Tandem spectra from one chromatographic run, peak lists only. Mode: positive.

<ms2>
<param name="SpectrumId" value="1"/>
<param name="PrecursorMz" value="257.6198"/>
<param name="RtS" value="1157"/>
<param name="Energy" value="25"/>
<masses>57.070 225.100 216.095 202.078 236.106 58.073 234.105 164.844 56.983 96.002 90.902 135.845 157.001</masses>
<heights>100 37 14 8 6 6 4 3 3 3 3 3 3</heights>
</ms2>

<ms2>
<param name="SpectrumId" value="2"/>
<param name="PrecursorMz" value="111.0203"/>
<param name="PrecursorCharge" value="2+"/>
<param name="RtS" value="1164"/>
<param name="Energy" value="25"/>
<masses>98.512 87.004 113.964 97.010 131.974 108.517 96.009 115.964 154.990 99.512 69.045 133.975 106.015 111.020 99.014 88.503 116.972 88.004 131.533 202.078 90.948 156.991 100.011 72.937 87.506 108.958 138.980 97.508</masses>
<heights>100 84 70 69 63 44 43 29 26 20 20 20 17 15 11 10 9 9 9 8 8 7 7 5 5 5 4 4</heights>
</ms2>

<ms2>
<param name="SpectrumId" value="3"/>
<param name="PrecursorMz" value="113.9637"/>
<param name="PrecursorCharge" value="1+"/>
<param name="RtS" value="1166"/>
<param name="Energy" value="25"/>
<masses>71.029 69.070 96.081 91.001 68.050 80.035 79.054 86.060 90.001 78.995</masses>
<heights>100 78 64 60 47 44 44 41 40 34</heights>
</ms2>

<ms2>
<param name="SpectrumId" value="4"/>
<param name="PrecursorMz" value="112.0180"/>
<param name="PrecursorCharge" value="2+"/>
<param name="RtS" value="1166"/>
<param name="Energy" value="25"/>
<masses>88.004 89.002 115.964 99.512 88.503 100.510 98.007 97.009 133.975 117.960 135.970 202.078 116.972 173.546 88.506 78.999 79.498 150.935 108.517 150.904 74.522 107.969 188.154 90.422 71.248 63.805 66.986 153.883</masses>
<heights>100 95 57 36 33 31 22 22 20 19 18 16 16 12 11 11 10 10 8 8 7 7 7 7 7 7 7 7</heights>
</ms2>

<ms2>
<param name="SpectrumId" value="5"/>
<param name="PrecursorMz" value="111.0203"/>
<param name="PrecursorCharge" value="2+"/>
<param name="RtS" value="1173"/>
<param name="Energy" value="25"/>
<masses>87.004 113.964 88.004 98.512 115.964 131.974 77.999 99.512 97.010 89.507 133.975 116.972 69.045 88.503 96.009 90.948 87.506 202.078 173.544 99.012 150.931 108.958 154.990 111.020 66.491 83.060 133.907 114.964</masses>
<heights>100 77 63 31 31 28 24 24 22 13 12 11 10 9 6 6 6 5 4 3 3 3 3 3 3 3 2 2</heights>
</ms2>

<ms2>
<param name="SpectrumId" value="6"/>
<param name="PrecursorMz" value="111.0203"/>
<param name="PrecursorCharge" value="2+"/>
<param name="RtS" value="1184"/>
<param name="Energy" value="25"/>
<masses>87.004 113.964 88.004 115.964 77.999 131.974 98.512 99.512 97.009 69.045 89.507 88.503 133.975 116.972 90.948 202.078 72.937 111.021 99.014 108.958 88.506 150.936 90.507 96.009 116.962 138.980 87.506 154.990</masses>
<heights>100 67 58 27 26 26 25 25 18 12 12 12 12 8 7 6 5 5 5 4 4 4 4 4 4 3 3 3</heights>
</ms2>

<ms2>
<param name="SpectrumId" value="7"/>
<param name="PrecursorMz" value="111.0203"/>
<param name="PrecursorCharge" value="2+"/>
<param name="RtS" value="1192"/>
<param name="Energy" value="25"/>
<masses>87.004 88.004 113.964 115.964 131.974 99.512 77.999 97.010 98.512 69.045 88.503 133.975 90.948 116.972 89.507 90.507 202.078 87.506 138.980 96.009 111.020 88.506 150.940 108.518 173.548 150.933 100.011 99.014</masses>
<heights>100 65 62 26 25 24 23 23 21 14 11 10 7 7 7 5 5 5 5 5 4 4 3 3 3 3 3 3</heights>
</ms2>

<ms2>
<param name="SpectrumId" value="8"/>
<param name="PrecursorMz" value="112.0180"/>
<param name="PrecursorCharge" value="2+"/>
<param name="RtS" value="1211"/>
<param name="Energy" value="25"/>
<masses>88.004 89.002 99.512 117.959 97.010 115.964 88.503 98.007 133.975 100.510 202.078 135.970 116.972 85.248 79.498 134.972 150.933 116.962 87.347 177.155 88.506 184.237 167.677 150.963 114.623 119.293 85.152 57.860</masses>
<heights>100 48 39 37 34 33 26 24 23 21 14 12 11 9 8 7 7 7 6 6 6 6 6 6 6 5 5 5</heights>
</ms2>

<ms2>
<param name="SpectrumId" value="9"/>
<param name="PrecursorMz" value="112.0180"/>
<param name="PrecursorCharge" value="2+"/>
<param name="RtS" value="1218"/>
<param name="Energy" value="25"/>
<masses>88.004 89.002 115.964 99.512 117.960 88.503 97.010 133.975 100.510 202.078 116.972 98.007 116.962 118.967 172.994 173.542 135.970 215.171 79.498 67.626 106.062 62.294 134.202 53.854 151.596 72.637 75.986 208.295</masses>
<heights>100 74 54 36 32 30 30 22 20 19 19 15 12 10 9 9 9 9 8 8 8 7 7 7 7 7 7 6</heights>
</ms2>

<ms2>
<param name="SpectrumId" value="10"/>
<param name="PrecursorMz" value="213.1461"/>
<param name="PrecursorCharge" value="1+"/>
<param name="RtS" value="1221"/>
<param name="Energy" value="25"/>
<masses>213.146 149.940 202.078 172.956 131.930 84.022 59.013 103.907 123.125</masses>
<heights>100 42 23 21 19 11 10 9 9</heights>
</ms2>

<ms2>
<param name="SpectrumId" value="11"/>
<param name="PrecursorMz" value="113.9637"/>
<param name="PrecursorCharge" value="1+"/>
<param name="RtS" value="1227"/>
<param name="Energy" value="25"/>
<masses>71.029 69.070 79.054 91.001 96.081 68.050 86.060 55.054 69.097 90.001</masses>
<heights>100 93 62 61 48 43 37 33 31 27</heights>
</ms2>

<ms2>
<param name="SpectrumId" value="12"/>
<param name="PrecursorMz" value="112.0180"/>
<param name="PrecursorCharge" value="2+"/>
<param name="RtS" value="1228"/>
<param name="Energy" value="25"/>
<masses>97.009 108.518 98.007 109.515 99.512 133.975 115.964 106.015 88.503 112.018 117.959 202.078 100.510 116.972 107.013 156.991 100.011 135.970 139.988 88.004 164.426 53.010 120.025 97.797 132.978 107.715 68.050 91.965</masses>
<heights>100 71 65 60 41 41 37 35 26 26 26 21 21 21 21 20 18 16 15 14 11 10 10 10 9 9 8 8</heights>
</ms2>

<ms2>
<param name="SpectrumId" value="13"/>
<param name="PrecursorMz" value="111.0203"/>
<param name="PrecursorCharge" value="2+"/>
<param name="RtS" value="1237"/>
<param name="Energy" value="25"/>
<masses>87.004 88.004 113.964 115.964 99.512 97.009 98.512 131.974 77.999 116.972 69.045 133.975 88.503 89.507 90.948 202.078 138.980 96.009 72.937 173.545 111.020 55.054 88.506 69.460 215.970 118.778 78.999</masses>
<heights>100 74 63 37 34 30 29 28 20 16 15 13 13 12 8 7 5 5 4 4 4 4 4 3 3 3 3</heights>
</ms2>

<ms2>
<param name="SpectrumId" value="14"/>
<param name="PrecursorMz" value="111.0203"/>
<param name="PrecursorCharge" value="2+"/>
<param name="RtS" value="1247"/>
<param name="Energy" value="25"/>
<masses>87.004 88.004 113.964 115.964 97.009 99.512 77.999 98.512 69.045 131.974 88.503 133.974 116.972 89.507 202.078 79.498 150.938 138.980 173.548 88.506 55.054 150.932 108.958 96.009 116.962 191.764 197.540 209.054</masses>
<heights>100 98 73 43 39 38 29 27 23 22 19 15 12 11 8 7 7 6 6 6 6 6 5 4 4 4 4 4</heights>
</ms2>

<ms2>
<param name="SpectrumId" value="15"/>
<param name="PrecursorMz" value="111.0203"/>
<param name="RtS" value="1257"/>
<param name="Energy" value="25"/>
<masses>88.004 87.004 77.999 69.045 97.009 90.948 72.937 108.958 96.009 111.021 70.048 99.013 84.941 73.005</masses>
<heights>100 97 31 26 25 14 12 8 8 6 5 5 4 4</heights>
</ms2>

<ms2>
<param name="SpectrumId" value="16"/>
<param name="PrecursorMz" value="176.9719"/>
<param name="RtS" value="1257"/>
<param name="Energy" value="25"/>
<masses>136.022 149.023 173.548 68.886 61.436 55.544</masses>
<heights>100 19 14 11 10 9</heights>
</ms2>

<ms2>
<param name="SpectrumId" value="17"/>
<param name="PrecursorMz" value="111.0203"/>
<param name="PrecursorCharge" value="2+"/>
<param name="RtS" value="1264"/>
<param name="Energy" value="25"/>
<masses>87.004 88.004 113.964 115.964 99.512 77.999 131.974 98.512 69.045 133.975 97.009 88.503 116.972 202.078 88.506 90.507 90.948 173.546 89.507 150.935 111.020 100.014 154.990 78.999 96.010 210.570 94.496 54.176</masses>
<heights>100 97 62 39 33 32 30 27 27 19 19 13 10 9 7 7 7 6 6 6 5 4 4 4 4 4 4 4</heights>
</ms2>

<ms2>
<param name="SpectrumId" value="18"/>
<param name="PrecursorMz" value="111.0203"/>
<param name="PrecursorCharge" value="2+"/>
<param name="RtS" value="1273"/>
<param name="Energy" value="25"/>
<masses>97.009 98.512 87.004 108.518 113.964 115.964 131.974 69.045 96.009 111.020 133.975 99.512 154.990 106.015 88.004 116.972 202.078 156.991 97.508 99.013 100.011 88.503 90.948 108.958 134.972 138.980 109.020 116.962</masses>
<heights>100 92 90 73 62 55 55 51 42 41 33 28 26 25 15 14 12 10 10 9 8 8 8 7 7 7 7 7</heights>
</ms2>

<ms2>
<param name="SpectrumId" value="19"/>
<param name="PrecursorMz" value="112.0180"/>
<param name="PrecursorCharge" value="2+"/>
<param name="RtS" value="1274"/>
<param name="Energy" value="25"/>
<masses>97.010 108.517 98.007 109.515 115.964 99.512 117.959 133.975 100.011 106.015 202.078 112.018 88.503 135.970 100.510 158.986 173.546 116.972 107.013 97.508 134.972 156.991 197.838 87.595 72.347 70.469 70.201 67.016</masses>
<heights>100 94 78 69 53 48 45 34 33 29 27 25 23 22 21 19 18 17 14 13 13 12 11 11 11 11 11 11</heights>
</ms2>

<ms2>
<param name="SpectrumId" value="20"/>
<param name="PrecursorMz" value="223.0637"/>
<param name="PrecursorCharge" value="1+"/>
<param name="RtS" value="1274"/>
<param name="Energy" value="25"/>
<masses>200.972 155.975 177.956 132.959 178.991 156.983 159.969 113.964 223.064 202.078 131.974 174.993 141.959 114.948 149.023 214.076 177.127 150.180 148.062 109.009 142.954</masses>
<heights>100 85 48 35 29 23 23 22 16 16 15 13 13 11 9 8 7 7 7 7 6</heights>
</ms2>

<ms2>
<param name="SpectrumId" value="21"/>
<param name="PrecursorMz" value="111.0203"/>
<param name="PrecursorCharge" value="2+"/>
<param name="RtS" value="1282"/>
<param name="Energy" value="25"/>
<masses>98.512 97.009 113.964 87.004 108.518 131.974 115.964 96.009 69.045 106.015 99.512 133.975 111.020 154.990 116.972 100.011 202.078 88.503 88.004 139.988 99.014 89.507 173.547 69.070 120.026 138.236 138.859 215.054</masses>
<heights>100 87 79 79 69 68 58 57 41 37 35 29 26 23 20 17 16 13 12 10 9 8 8 7 7 7 7 6</heights>
</ms2>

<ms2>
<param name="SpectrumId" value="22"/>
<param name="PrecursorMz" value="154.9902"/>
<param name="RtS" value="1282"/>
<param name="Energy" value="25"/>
<masses>113.964 114.091 90.948 131.974 72.937 154.990 113.017 71.940 147.195 109.067 98.079 56.941</masses>
<heights>100 77 57 52 45 23 20 14 11 10 9 8</heights>
</ms2>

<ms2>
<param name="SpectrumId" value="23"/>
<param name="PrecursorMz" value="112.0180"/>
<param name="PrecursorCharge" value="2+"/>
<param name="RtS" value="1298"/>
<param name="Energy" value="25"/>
<masses>97.009 108.518 98.007 115.964 106.015 100.510 99.512 117.959 88.503 133.975 100.011 112.018 135.970 202.078 116.972 109.515 107.013 173.545 116.962 131.534 118.967 97.509 171.649 121.023 157.995 82.692 182.234 132.531</masses>
<heights>100 68 56 47 43 32 32 32 31 30 28 27 22 21 20 19 17 17 13 11 10 10 9 9 9 9 9 8</heights>
</ms2>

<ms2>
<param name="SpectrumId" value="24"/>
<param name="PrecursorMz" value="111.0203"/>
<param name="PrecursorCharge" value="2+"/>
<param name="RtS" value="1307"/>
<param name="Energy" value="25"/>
<masses>97.010 98.512 87.004 113.964 115.964 108.517 131.974 69.045 111.020 96.009 133.975 106.015 99.512 154.990 88.503 116.972 202.078 156.990 88.004 100.011 173.545 97.508 139.988 131.533 134.973 89.507 99.014 122.006</masses>
<heights>100 81 68 59 57 57 48 46 34 34 26 25 24 23 16 15 12 11 10 9 8 8 7 7 6 6 6 6</heights>
</ms2>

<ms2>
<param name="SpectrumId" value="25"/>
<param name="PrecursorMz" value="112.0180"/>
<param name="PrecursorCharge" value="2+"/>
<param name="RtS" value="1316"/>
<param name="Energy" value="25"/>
<masses>88.004 89.002 115.964 99.512 88.503 100.510 97.009 117.959 133.975 98.007 116.972 202.078 88.506 135.970 116.962 70.583 100.011 56.643 79.498 151.028 195.120 142.684 150.947 188.529 94.032 150.935 103.935 146.863</masses>
<heights>100 68 49 38 33 30 26 24 23 22 21 16 14 11 9 8 8 8 7 7 7 7 7 7 6 6 6 6</heights>
</ms2>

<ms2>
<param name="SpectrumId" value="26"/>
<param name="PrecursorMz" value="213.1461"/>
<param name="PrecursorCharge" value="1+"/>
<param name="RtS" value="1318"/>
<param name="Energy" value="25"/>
<masses>213.146 202.078 149.940 171.960 202.179 120.897 184.999</masses>
<heights>100 20 15 10 10 9 8</heights>
</ms2>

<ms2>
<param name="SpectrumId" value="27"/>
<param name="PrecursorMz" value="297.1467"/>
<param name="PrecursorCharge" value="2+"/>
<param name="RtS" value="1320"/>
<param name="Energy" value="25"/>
<masses>173.544 202.078 299.061 271.984 280.237 538.315 418.810 491.851 277.737 100.506 237.222 431.496 219.210 144.249 87.345 98.631 193.237 212.253</masses>
<heights>100 85 75 45 37 37 36 35 34 34 34 33 32 32 31 31 30 30</heights>
</ms2>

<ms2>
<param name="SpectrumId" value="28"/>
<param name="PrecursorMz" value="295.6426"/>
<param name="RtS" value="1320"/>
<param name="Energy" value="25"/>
<masses>202.078 277.217 271.982 273.006 95.086 150.935 150.961 69.983 93.070 70.071</masses>
<heights>100 85 72 69 60 53 50 42 41 36</heights>
</ms2>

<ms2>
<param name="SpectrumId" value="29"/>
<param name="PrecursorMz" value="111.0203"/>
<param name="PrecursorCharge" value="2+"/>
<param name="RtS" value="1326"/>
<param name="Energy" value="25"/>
<masses>97.009 98.512 87.004 113.964 108.518 69.045 131.974 111.020 115.964 96.009 99.512 133.975 173.544 106.015 88.503 116.972 154.990 202.078 100.011 156.990 88.004 99.013 139.988 57.170 84.171 72.937 131.266 176.183</masses>
<heights>100 82 80 68 59 57 55 54 54 48 44 37 32 24 23 22 20 18 14 13 12 10 9 8 7 7 7 7</heights>
</ms2>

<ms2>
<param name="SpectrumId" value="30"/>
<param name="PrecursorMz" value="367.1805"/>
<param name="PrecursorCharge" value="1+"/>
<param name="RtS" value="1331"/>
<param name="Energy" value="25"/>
<masses>327.079 202.078 150.933 309.153 150.940 254.926 162.018</masses>
<heights>100 45 30 21 17 16 15</heights>
</ms2>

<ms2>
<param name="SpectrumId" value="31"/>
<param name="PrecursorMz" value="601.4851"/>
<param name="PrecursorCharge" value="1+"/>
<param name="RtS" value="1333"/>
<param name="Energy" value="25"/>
<masses>601.487 229.001 299.116 311.152 202.078 247.012 189.006 213.007 214.986 271.084 345.158 347.173 309.136 329.163 232.996 197.012 599.380 352.179 203.022 583.387 94.875 314.045 262.998</masses>
<heights>100 26 18 13 12 12 11 10 9 9 9 9 8 8 7 7 6 6 6 5 5 5 5</heights>
</ms2>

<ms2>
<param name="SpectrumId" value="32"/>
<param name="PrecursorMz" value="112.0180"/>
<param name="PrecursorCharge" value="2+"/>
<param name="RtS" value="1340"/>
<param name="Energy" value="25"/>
<masses>88.004 89.002 99.512 115.964 88.503 98.007 100.510 133.975 117.959 97.009 202.078 116.972 116.962 79.498 100.011 150.934 88.506 173.545 118.967 104.965 73.176 59.187 180.650 170.570 68.401 184.014 104.475 55.810</masses>
<heights>100 75 49 48 47 31 29 27 27 26 19 17 16 14 13 12 11 9 9 9 8 8 8 7 7 7 7 7</heights>
</ms2>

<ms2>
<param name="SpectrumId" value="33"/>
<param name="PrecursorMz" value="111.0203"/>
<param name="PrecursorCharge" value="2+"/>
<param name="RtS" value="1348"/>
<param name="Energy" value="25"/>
<masses>97.009 108.517 87.004 98.512 113.964 131.974 69.045 99.512 115.964 111.020 96.009 133.975 154.990 116.972 106.015 88.503 202.078 100.011 139.988 99.014 120.025 156.991 56.858 181.725 90.948 162.175 173.544 88.005</masses>
<heights>100 80 77 76 68 64 54 47 46 39 37 35 27 26 24 19 16 14 12 12 11 11 8 7 7 7 7 7</heights>
</ms2>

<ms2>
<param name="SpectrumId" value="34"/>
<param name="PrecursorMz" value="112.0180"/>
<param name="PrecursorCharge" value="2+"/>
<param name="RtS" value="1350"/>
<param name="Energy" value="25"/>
<masses>88.004 89.002 99.512 115.964 88.503 100.510 97.009 98.007 117.960 202.078 116.972 135.970 173.547 79.498 116.962 133.975 88.506 79.997 93.234 134.972 78.999 118.967 207.207 72.456 99.318 100.011 174.791 65.977</masses>
<heights>100 64 54 37 34 26 26 25 23 17 15 13 13 12 12 11 10 10 10 10 9 8 8 7 7 7 7 7</heights>
</ms2>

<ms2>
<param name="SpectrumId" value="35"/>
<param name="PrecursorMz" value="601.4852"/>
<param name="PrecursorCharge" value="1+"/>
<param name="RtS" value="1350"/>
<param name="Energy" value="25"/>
<masses>229.002 247.012 213.007 202.078 214.986 197.012 281.104 355.930 82.009 499.325 296.749 173.945 292.925 229.127 267.089 89.998 160.830 77.995 134.924</masses>
<heights>100 48 45 44 41 28 23 22 19 19 18 17 17 17 17 16 16 16 16</heights>
</ms2>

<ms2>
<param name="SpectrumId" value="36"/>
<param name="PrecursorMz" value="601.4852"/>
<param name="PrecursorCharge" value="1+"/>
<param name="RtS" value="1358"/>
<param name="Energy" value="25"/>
<masses>229.002 213.007 214.986 202.078 281.106 197.012 198.991 253.968 264.120 265.083 150.937</masses>
<heights>100 29 29 25 21 21 13 11 10 9 8</heights>
</ms2>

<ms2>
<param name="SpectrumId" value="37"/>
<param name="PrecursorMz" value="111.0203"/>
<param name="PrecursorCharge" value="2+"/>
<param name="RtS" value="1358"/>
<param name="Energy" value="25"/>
<masses>97.009 98.512 108.517 87.004 113.964 115.964 69.045 131.974 99.512 111.020 96.009 133.975 154.990 173.547 106.015 100.011 156.991 88.503 202.078 116.972 87.506 109.019 134.973 97.508 55.054 122.844 89.695 86.504</masses>
<heights>100 97 82 74 66 59 58 52 51 49 44 42 31 22 21 19 17 17 14 13 10 10 9 9 7 7 6 6</heights>
</ms2>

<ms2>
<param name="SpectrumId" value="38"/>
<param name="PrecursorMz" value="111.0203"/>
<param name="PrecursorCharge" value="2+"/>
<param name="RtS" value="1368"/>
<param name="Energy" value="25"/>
<masses>88.004 87.004 113.964 115.964 69.045 99.512 77.999 97.010 98.512 88.503 133.975 131.974 116.972 202.078 100.011 89.507 90.948 96.009 138.980 134.973 90.507 150.945 195.719 60.146 108.958 104.637 78.124 88.506</masses>
<heights>100 93 67 50 43 36 32 31 20 18 17 16 14 11 9 7 6 6 6 5 5 5 5 4 4 4 4 4</heights>
</ms2>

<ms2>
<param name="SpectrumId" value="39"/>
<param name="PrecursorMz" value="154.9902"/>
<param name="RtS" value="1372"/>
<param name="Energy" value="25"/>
<masses>114.091 113.964 90.948 131.974 72.937 112.967 154.990 108.958 83.025 51.006</masses>
<heights>100 83 43 36 36 18 16 14 11 10</heights>
</ms2>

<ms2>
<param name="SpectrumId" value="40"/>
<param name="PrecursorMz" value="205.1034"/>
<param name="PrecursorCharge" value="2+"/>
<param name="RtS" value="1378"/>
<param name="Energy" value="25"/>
<masses>163.984 113.964 154.990 131.974 202.078 173.546 156.005 149.023 70.210 75.511 177.052 76.019 126.945 93.235</masses>
<heights>100 59 52 36 32 32 14 14 13 13 12 12 11 11</heights>
</ms2>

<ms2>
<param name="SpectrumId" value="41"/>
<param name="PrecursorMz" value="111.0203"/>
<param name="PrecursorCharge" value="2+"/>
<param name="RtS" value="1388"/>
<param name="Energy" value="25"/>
<masses>88.004 87.004 113.964 99.512 115.964 69.045 97.010 98.512 131.974 133.975 77.999 88.503 116.972 202.078 173.543 100.011 111.020 89.507 173.550 90.948 138.980 55.054 87.506 108.518 88.506 78.999 69.138 84.290</masses>
<heights>100 66 59 49 48 30 30 24 22 21 18 16 12 10 8 7 7 6 6 6 5 5 5 5 5 5 4 4</heights>
</ms2>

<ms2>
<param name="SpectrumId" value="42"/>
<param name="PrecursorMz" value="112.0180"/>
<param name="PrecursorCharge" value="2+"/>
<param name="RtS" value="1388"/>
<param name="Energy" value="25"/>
<masses>97.010 108.517 115.964 98.007 109.515 88.503 117.959 99.512 100.011 112.018 133.974 135.970 106.015 100.510 107.013 202.078 88.004 97.508 116.972 134.972 156.991 116.962 158.986 91.505 221.470 177.195 106.443 80.193</masses>
<heights>100 64 50 48 46 34 30 29 29 29 25 22 22 21 20 18 18 18 16 14 12 12 9 9 9 9 9 9</heights>
</ms2>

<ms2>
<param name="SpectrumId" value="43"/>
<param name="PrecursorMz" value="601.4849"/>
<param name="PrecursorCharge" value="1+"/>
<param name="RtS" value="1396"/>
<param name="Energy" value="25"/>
<masses>229.002 213.007 214.986 281.106 202.078 297.102 267.090 283.084 198.991 197.011 247.013 150.935 255.827 299.081 438.432 230.002 448.206 477.421 209.015 183.814 212.248 210.990 182.954 112.068</masses>
<heights>100 37 32 21 21 16 15 15 15 14 13 10 9 9 9 9 8 8 8 7 7 7 7 6</heights>
</ms2>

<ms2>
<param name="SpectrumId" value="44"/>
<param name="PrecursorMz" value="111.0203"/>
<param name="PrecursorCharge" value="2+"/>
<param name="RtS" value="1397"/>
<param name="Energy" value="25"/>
<masses>97.009 98.512 108.518 113.964 115.964 69.045 87.004 131.974 111.020 106.015 96.009 99.512 100.011 173.544 133.975 116.972 88.503 202.078 154.990 88.004 89.507 134.973 156.990 139.988 59.740 77.999 75.200 96.511</masses>
<heights>100 77 73 72 54 54 52 47 46 34 34 32 31 26 25 19 18 15 14 14 11 11 10 10 9 8 8 8</heights>
</ms2>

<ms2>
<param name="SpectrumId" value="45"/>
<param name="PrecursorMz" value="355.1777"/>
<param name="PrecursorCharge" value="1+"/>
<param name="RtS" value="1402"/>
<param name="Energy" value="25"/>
<masses>308.900 202.078 227.128 355.179 331.915 209.995 279.879 95.050 269.984 193.998 194.999 88.920 70.033 164.895</masses>
<heights>100 79 52 47 41 31 30 30 28 28 28 27 25 25</heights>
</ms2>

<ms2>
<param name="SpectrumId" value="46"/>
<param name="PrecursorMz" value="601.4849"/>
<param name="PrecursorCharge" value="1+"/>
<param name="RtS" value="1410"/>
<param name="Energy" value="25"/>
<masses>601.486 229.001 247.012 213.006 232.997 202.078 281.105 197.012 214.986 252.017 267.089 297.101 451.550 79.907 214.257 105.907</masses>
<heights>100 23 12 10 7 7 7 7 6 6 5 4 3 3 2 2</heights>
</ms2>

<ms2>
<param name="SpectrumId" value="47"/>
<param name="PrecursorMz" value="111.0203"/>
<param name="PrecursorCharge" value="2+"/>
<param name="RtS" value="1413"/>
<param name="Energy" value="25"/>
<masses>97.009 108.518 87.004 69.045 111.020 113.964 98.512 131.974 115.964 96.009 99.512 133.974 106.015 154.990 156.991 116.972 88.503 100.011 202.078 116.962 99.014 120.026 189.853 138.980 214.060 77.939 173.548 88.004</masses>
<heights>100 77 73 64 61 59 57 52 45 45 43 32 32 24 22 21 20 18 16 13 12 10 9 9 8 8 8 8</heights>
</ms2>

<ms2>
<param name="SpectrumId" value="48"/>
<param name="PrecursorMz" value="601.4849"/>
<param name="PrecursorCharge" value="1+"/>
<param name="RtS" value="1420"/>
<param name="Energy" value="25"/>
<masses>601.486 229.001 214.986 247.012 213.007 197.011 281.105 267.090 232.996 252.018 202.078 283.085 297.101 238.002 230.002 422.012 314.159 189.084 163.040 219.086 99.853 76.902</masses>
<heights>100 29 12 11 10 8 8 6 6 6 6 6 4 4 3 3 3 3 3 2 2 2</heights>
</ms2>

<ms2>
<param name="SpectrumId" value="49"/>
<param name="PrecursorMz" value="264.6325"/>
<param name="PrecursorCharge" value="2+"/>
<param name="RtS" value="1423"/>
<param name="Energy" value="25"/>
<masses>225.043 223.064 202.078 226.044 224.064 91.171 173.544 400.155 512.072 94.117 143.708 153.011 90.120 150.482</masses>
<heights>100 84 25 15 12 11 11 11 10 10 10 10 9 8</heights>
</ms2>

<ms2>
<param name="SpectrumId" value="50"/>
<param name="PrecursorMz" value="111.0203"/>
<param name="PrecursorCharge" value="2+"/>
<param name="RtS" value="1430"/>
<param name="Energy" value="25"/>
<masses>98.512 97.009 69.045 113.964 108.517 96.009 87.004 131.974 115.964 99.512 111.020 133.975 106.015 154.990 100.011 156.991 88.503 202.078 116.972 173.546 88.004 99.013 90.948 116.962 166.044 101.170 53.744 105.126</masses>
<heights>100 96 80 67 61 53 53 43 43 40 34 34 27 24 20 18 14 13 11 10 9 9 8 8 7 6 6 6</heights>
</ms2>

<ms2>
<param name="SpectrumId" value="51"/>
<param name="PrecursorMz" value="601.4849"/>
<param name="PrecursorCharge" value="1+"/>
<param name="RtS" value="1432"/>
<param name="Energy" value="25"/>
<masses>229.002 213.007 214.986 197.012 281.106 202.078 230.001 283.085 267.090 198.991 232.996 247.012 98.085 210.991 212.997 114.952 334.788 150.924 164.924 150.934 84.872 139.173</masses>
<heights>100 32 31 21 19 15 14 14 13 11 8 7 6 6 6 6 6 6 5 5 5 5</heights>
</ms2>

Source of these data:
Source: Homo sapiens
Mass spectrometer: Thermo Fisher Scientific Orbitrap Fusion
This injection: material: infant stool; clinical group: maternal vitamin D deficient (25-D <20 ng/mL); extract: methanol; sample source: Infant Stool MS Ionization; chromatography: Reversed phase; Phenomenex Luna C18 (100 mm x 1 mm, 3-micron, 100 angstrom Pore)
Study: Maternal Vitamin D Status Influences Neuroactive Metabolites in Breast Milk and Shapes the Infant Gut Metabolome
